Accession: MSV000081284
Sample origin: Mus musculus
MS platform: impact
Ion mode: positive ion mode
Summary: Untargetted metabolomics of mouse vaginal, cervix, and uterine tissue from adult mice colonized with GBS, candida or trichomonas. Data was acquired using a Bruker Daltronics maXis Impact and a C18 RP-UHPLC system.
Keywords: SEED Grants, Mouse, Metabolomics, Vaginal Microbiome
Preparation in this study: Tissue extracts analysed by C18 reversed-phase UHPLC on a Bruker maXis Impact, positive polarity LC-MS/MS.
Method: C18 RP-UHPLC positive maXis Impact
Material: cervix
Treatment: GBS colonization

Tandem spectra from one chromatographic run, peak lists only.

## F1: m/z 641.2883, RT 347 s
(119.0858 401); (153.0315 60); (161.0962 62); (166.0391 226); (175.0436 190); (184.0510 36); (203.0234 32); (211.0632 40); (233.0757 688); (234.0774 37); (236.0879 108); (242.0802 159); (245.0938 77); (254.1004 49); (257.0338 32); (300.1124 1000); (301.1145 90); (309.1191 34); (367.1490 407); (367.6509 198); (368.1527 49); (391.1040 60); (434.1850 130); (434.6889 86); (437.1931 43); (471.1703 90); (489.1795 51); (525.1810 38)

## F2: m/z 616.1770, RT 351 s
(415.9616 11); (477.9828 26); (498.1561 14); (540.0059 59); (555.1661 12); (557.1631 256); (558.0165 24); (558.1651 120); (559.1685 21); (614.1813 67); (616.1772 1000)

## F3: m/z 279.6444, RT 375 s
(86.0976 135); (98.9860 55); (104.1079 484); (112.9913 292); (118.9203 104); (125.0001 203); (131.0017 270); (136.9312 420); (139.0321 58); (149.0127 161); (154.9429 332); (162.9494 76); (172.9528 391); (180.9570 206); (181.9616 58); (184.0733 1000); (188.9234 58); (190.9622 295); (192.9565 95); (193.9462 56); (198.9682 277); (210.9660 147); (216.9789 267); (217.9796 64); (228.9784 234); (240.0998 53); (246.9887 97); (258.0388 60)

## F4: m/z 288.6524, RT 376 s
(86.0988 313); (91.0554 153); (102.9255 122); (104.1081 627); (112.9906 133); (118.9192 121); (125.0005 433); (131.0021 264); (136.9315 647); (149.0109 181); (154.9419 853); (162.9450 271); (172.9537 818); (180.9569 391); (184.0736 1000); (190.9633 557); (192.9569 171); (198.9680 482); (210.9718 303); (216.9796 313); (228.9778 490); (229.0679 115); (240.0986 115); (246.9897 198); (249.1857 128); (254.9931 124); (256.0049 137)

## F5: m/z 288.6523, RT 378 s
(86.0977 181); (104.1080 167); (110.9950 33); (112.9915 118); (118.9211 51); (124.9999 312); (131.0027 106); (136.9325 250); (139.0340 115); (154.9439 194); (162.9463 73); (172.9532 144); (180.9582 217); (181.0279 103); (184.0732 1000); (185.0765 54); (190.9606 106); (198.9681 131); (199.9739 40); (210.9687 87); (216.9766 197); (228.9770 95); (240.1015 256); (246.9895 33); (258.0409 40)

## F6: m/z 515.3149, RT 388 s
(86.0972 86); (104.1075 599); (105.1109 26); (146.9816 165); (180.9566 18); (184.0736 50); (198.9668 27); (212.0503 21); (216.9771 22); (240.0998 20); (254.9921 13); (313.2743 274); (314.2778 48); (334.9605 22); (359.1805 16); (415.2214 18); (419.2578 14); (437.1992 15); (449.1989 32); (459.2480 1000); (460.2516 123); (467.2090 16); (478.2571 24); (478.3297 129); (479.3304 36); (485.7762 44); (486.2774 29); (515.3148 71)

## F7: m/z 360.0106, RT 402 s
(93.0725 53); (97.9679 87); (110.9730 55); (141.0205 65); (148.0063 72); (153.0200 53); (165.0087 115); (183.0329 122); (201.0447 124); (202.0454 68); (211.0233 65); (247.0625 75); (254.0810 96); (262.9180 137); (269.9210 79); (281.1424 56); (332.8889 57); (341.1786 1000); (342.1836 214)

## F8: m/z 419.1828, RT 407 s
(146.9819 58); (184.0770 43); (321.1445 128); (329.8909 41); (331.2104 44); (333.1754 42); (341.1811 109); (351.1823 113); (359.1849 110); (360.1938 75); (369.1961 113); (377.2012 71); (416.3090 70); (419.1814 1000)

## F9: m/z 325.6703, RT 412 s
(136.9327 99); (154.9410 107); (172.9523 65); (214.9547 54); (228.9771 80); (239.1307 151); (246.9911 106); (257.1425 336); (275.1528 1000); (276.1565 118); (293.1619 350)

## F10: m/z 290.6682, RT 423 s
(86.0990 176); (104.1071 646); (124.9999 152); (131.0015 475); (136.9301 262); (139.0275 156); (149.0123 389); (154.9402 226); (172.9531 431); (174.9887 150); (180.9538 299); (181.0248 196); (184.0738 1000); (198.9695 292); (210.9686 160); (216.9823 170); (228.9780 204); (261.1293 168)

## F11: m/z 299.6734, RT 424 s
(86.0973 193); (104.1069 387); (112.9912 225); (118.9203 90); (125.0008 143); (131.0028 188); (136.9316 450); (139.0318 89); (149.0118 188); (150.0384 56); (154.9417 294); (162.9434 76); (167.0217 79); (172.9524 356); (180.9563 229); (184.0739 1000); (190.9630 327); (192.9586 106); (198.9674 246); (210.9682 280); (212.9192 71); (216.9783 213); (217.9842 59); (228.9785 370); (230.9275 72); (246.9901 113); (254.9941 60); (266.9539 93)

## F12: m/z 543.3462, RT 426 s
(86.0973 85); (104.1075 496); (105.1110 25); (146.9817 146); (184.0730 63); (198.9692 12); (216.9788 20); (228.9776 17); (240.0984 21); (334.9627 15); (341.3056 214); (342.3116 23); (443.2520 20); (465.2265 12); (477.2302 36); (487.1829 14); (487.2798 1000); (488.2823 120); (495.2426 16); (506.2970 12); (506.3595 93); (507.3626 26); (513.8130 22); (514.3079 16); (524.3724 19); (543.3470 67)

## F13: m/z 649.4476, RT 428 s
(184.0732 258); (185.0769 17); (463.3344 19); (646.3980 16); (647.2063 21); (647.3390 14); (647.4052 13); (647.6968 19); (649.4519 1000)

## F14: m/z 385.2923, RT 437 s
(154.9413 46); (324.3251 76); (332.8855 82); (385.2928 1000)

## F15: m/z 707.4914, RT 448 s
(124.9990 17); (184.0724 121); (704.4453 12); (707.4912 1000)

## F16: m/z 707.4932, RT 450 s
(184.0733 172); (185.0772 25); (707.4920 1000)

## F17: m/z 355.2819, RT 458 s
(90.9774 53); (247.0819 45); (285.1721 143); (303.1854 464); (304.1863 142); (321.1930 46); (335.1853 58); (355.2827 1000)

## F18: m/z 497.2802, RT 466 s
(104.1074 51); (184.0745 80); (402.8510 71); (441.2145 227); (494.5625 203); (495.5657 86); (497.2784 1000)

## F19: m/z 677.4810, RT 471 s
(184.0737 468); (185.0730 16); (426.3268 19); (677.4814 1000)

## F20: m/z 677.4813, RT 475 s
(86.0966 18); (184.0732 394); (185.0766 36); (343.2008 25); (344.1973 18); (495.4024 52); (497.3847 18); (677.4824 1000)

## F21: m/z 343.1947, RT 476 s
(123.0108 35); (189.0421 57); (193.0556 45); (211.0561 34); (229.0780 31); (263.0955 40); (329.8911 36); (343.1943 1000)

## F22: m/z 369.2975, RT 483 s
(311.2946 390); (312.2995 108); (337.2061 86); (338.2063 78); (339.2045 61); (341.2036 86); (369.2987 1000)

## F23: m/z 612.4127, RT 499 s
(184.0741 105); (301.2130 58); (591.4378 59); (609.3159 54); (609.3687 45); (610.4027 53); (612.4172 1000)

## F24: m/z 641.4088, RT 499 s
(146.9805 17); (184.0795 23); (301.2107 46); (302.2192 16); (567.2759 16); (577.2648 17); (638.3746 47); (638.4672 106); (639.3181 34); (639.3898 527); (641.4071 1000)

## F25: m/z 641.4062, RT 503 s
(134.0556 11); (146.9823 9); (301.2119 21); (302.2221 9); (637.3953 10); (638.3862 26); (638.4597 48); (639.3185 9); (639.3913 263); (641.4077 1000)

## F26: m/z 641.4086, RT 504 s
(146.9818 11); (184.0721 20); (283.2656 13); (301.2142 41); (638.3860 29); (638.4639 42); (639.2966 15); (639.3939 225); (639.4737 13); (641.4078 1000)

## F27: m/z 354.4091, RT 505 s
(90.9753 42); (184.0744 154); (264.2660 49); (331.2139 36); (354.4087 1000)

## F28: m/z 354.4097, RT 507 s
(184.0726 123); (222.9077 42); (264.2691 41); (354.4094 1000)

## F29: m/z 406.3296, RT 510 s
(184.0740 150); (321.2100 93); (339.2203 1000); (340.2195 167); (341.2434 45); (357.2333 413); (358.2390 66); (360.3212 67)

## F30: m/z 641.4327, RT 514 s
(184.0751 35); (390.8546 39); (460.8172 27); (639.4010 53); (641.4359 1000)
